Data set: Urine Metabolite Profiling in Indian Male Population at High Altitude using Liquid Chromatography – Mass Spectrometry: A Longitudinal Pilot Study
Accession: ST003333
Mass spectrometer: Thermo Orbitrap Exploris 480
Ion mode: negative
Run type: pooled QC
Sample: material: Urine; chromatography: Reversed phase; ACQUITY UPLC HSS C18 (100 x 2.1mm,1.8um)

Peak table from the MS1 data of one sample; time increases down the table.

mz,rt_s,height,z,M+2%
663.3212,443,2.2e6,-,-
731.3109,444,1.1e7,-,-
711.2850,444,1.1e7,-,-
377.0686,444,1.1e7,1,-
167.1071,444,9.3e6,-,-
751.3159,444,7.5e6,1,-
379.1151,444,5.8e6,-,-
272.0951,444,5.4e6,-,-
181.1228,444,5.3e6,-,-
410.1264,444,5.2e6,-,-
641.3518,444,4.1e6,-,-
265.1436,444,3.8e6,-,-
773.3584,444,3.7e6,-,-
759.3420,444,3.7e6,-,-
381.1904,444,3.1e6,-,-
486.2410,444,2.7e6,-,-
499.2532,444,2.1e6,-,-
567.3157,445,1.1e7,1,-
663.3579,445,8.9e6,-,-
560.1611,445,8.2e6,-,-
439.1957,445,6.3e6,1,-
337.1646,445,4.6e6,-,-
546.2900,445,4.6e6,-,-
477.2324,445,4.5e6,-,-
429.1386,445,3.9e6,-,-
367.1509,445,2.9e6,-,-
685.3055,445,2.5e6,-,-
553.2273,446,1.4e7,1,-
467.2633,446,1.4e7,-,-
497.2738,446,1.3e7,1,-
327.1803,446,1.1e7,-,-
162.0225,446,9.2e6,-,-
353.1229,446,6.7e6,-,-
739.3527,446,5.3e6,-,-
375.0741,446,4.7e6,-,-
699.3210,446,3.5e6,-,-
237.0220,446,3.2e6,-,-
363.2011,446,2.7e6,-,-
513.2687,447,1.0e7,1,-
455.1906,447,6.7e6,1,-
596.2726,447,5.6e6,1,-
224.1284,447,4.2e6,-,-
340.0847,447,4.1e6,-,-
675.3576,447,3.5e6,-,-
651.2094,447,3.0e6,-,-
333.1544,448,1.5e7,1,-
155.1073,448,1.1e7,-,-
237.1123,448,7.3e6,-,-
497.2011,448,5.7e6,-,-
705.2772,448,4.8e6,-,-
751.3520,448,3.4e6,-,-
941.4717,448,3.1e6,-,-
216.0409,448,3.1e6,-,-
441.2114,449,1.8e7,1,-
442.1888,449,1.7e7,-,-
283.1177,449,1.4e7,-,-
443.1908,449,1.3e7,-,-
391.1959,449,1.2e7,-,-
317.1595,449,1.1e7,-,-
183.1020,449,1.1e7,-,-
318.1369,449,5.2e6,-,-
464.3001,449,4.3e6,-,-
365.1591,449,4.2e6,-,-
843.3989,449,3.6e6,-,-
841.3836,449,3.3e6,-,-
837.3887,449,3.0e6,-,-
422.1265,449,2.6e6,-,-
835.3726,449,2.5e6,-,-
501.2688,449,2.4e6,-,-
353.0323,449,2.4e6,-,-
445.2329,450,1.0e7,-,-
377.1803,450,1.0e7,-,-
366.1003,450,9.7e6,-,-
691.3159,450,8.7e6,-,-
321.1808,450,6.9e6,-,-
402.1941,450,6.8e6,-,-
329.1959,450,6.0e6,-,-
677.3370,450,5.3e6,-,-
325.2010,450,5.3e6,-,-
713.3001,450,5.1e6,-,-
566.2946,450,4.4e6,-,-
757.3623,450,4.3e6,-,-
356.1160,450,4.0e6,-,-
648.3021,450,3.8e6,-,-
759.3782,450,3.2e6,-,-
566.3312,450,3.2e6,-,-
769.3626,450,3.1e6,-,-
432.2303,450,2.7e6,-,-
711.3208,450,2.5e6,-,-
761.3572,450,2.3e6,-,-
273.0758,451,1.6e7,-,-
300.1806,451,1.1e7,-,-
509.2374,451,1.1e7,-,-
357.2633,451,1.0e7,-,-
257.1748,451,9.6e6,-,-
517.3000,451,8.1e6,1,-
528.2618,451,7.6e6,-,-
197.8072,451,7.4e6,-,-
475.2168,451,7.0e6,-,-
304.1577,451,6.5e6,-,-
689.3371,451,6.0e6,-,-
331.2115,451,4.8e6,-,-
430.2067,451,4.7e6,-,-
687.3570,451,3.5e6,-,-
272.1281,451,3.3e6,-,-
525.2323,451,3.0e6,-,-
329.2323,451,2.8e6,-,-
287.1854,451,2.7e6,-,-
544.2566,451,2.3e6,-,-
355.1749,452,1.0e7,1,-
239.1280,452,7.1e6,-,-
353.1592,452,5.6e6,-,-
412.1786,452,5.5e6,-,-
351.1799,452,3.9e6,-,-
263.1279,452,3.5e6,-,-
426.1577,452,2.9e6,-,-
713.3367,452,2.6e6,-,-
293.0479,452,2.4e6,-,-
471.1856,452,2.4e6,-,-
397.2218,452,2.2e6,-,-
429.2478,452,2.2e6,-,-
215.1281,453,1.4e7,-,-
809.4305,453,9.6e6,1,-
818.3407,453,7.5e6,1,-
419.2635,453,7.4e6,1,-
319.1210,453,6.5e6,-,-
927.4939,453,6.4e6,-,-
515.2843,453,5.4e6,-,-
423.1469,453,4.9e6,-,-
891.4354,453,3.9e6,-,-
851.4231,453,3.8e6,-,-
565.3000,453,3.8e6,-,-
362.1629,453,3.4e6,-,-
277.1071,453,2.8e6,-,-
809.3943,453,2.3e6,-,-
341.1957,454,1.7e7,1,-
861.3731,454,1.0e7,1,-
883.4669,454,9.6e6,1,-
797.4303,454,6.7e6,1,-
267.1228,454,6.0e6,-,-
226.3881,454,5.9e6,-,-
709.2880,454,5.9e6,-,-
796.2465,454,4.8e6,-,-
327.0897,454,4.7e6,-,-
762.2778,454,4.4e6,-,-
827.4043,454,4.3e6,-,-
687.1940,454,4.0e6,-,-
309.1003,454,3.0e6,-,-
753.3673,454,2.7e6,-,-
881.4509,454,2.6e6,-,-
539.2842,454,2.6e6,-,-
413.1989,455,8.2e6,1,-
893.4512,455,6.8e6,-,-
799.4455,455,5.4e6,-,-
226.3902,455,5.4e6,-,-
101.0464,455,5.0e6,-,-
103.5013,455,4.9e6,-,-
653.2254,455,4.6e6,-,-
405.2631,455,4.4e6,-,-
372.1473,455,3.5e6,-,-
480.2221,455,3.4e6,-,-
451.2685,455,2.7e6,-,-
287.1490,456,1.8e7,-,-
501.2240,456,1.5e7,1,28
879.4730,456,1.1e7,1,-
899.4612,456,8.6e6,1,-
384.1836,456,7.9e6,1,-
755.3471,456,7.5e6,-,-
811.4458,456,7.0e6,1,-
877.3679,456,5.6e6,-,-
715.3163,456,4.8e6,-,-
895.4676,456,4.8e6,-,-
789.3162,456,4.5e6,-,-
860.4227,456,4.3e6,-,-
823.4459,456,4.2e6,-,-
857.3793,456,4.1e6,-,-
897.4458,456,3.9e6,-,-
953.5083,456,3.8e6,-,-
387.2373,456,2.2e6,-,-
833.3937,456,2.2e6,-,-
333.1908,457,1.8e7,1,-
394.1678,457,9.7e6,1,-
162.0225,457,9.4e6,-,-
360.1836,457,7.2e6,-,-
855.4354,457,7.2e6,1,-
813.3160,457,6.0e6,-,-
267.1592,457,5.8e6,-,-
430.2148,457,5.7e6,-,-
353.1956,457,4.6e6,-,-
400.1784,457,4.0e6,-,-
931.4162,457,3.5e6,-,-
799.3737,457,3.0e6,-,-
449.2376,457,2.8e6,-,-
764.3296,457,2.7e6,-,-
387.1832,457,2.3e6,-,-
457.2063,458,1.8e7,1,-
313.1105,458,1.5e7,1,-
425.1625,458,1.1e7,1,-
953.4353,458,7.5e6,-,-
379.1207,458,7.4e6,-,-
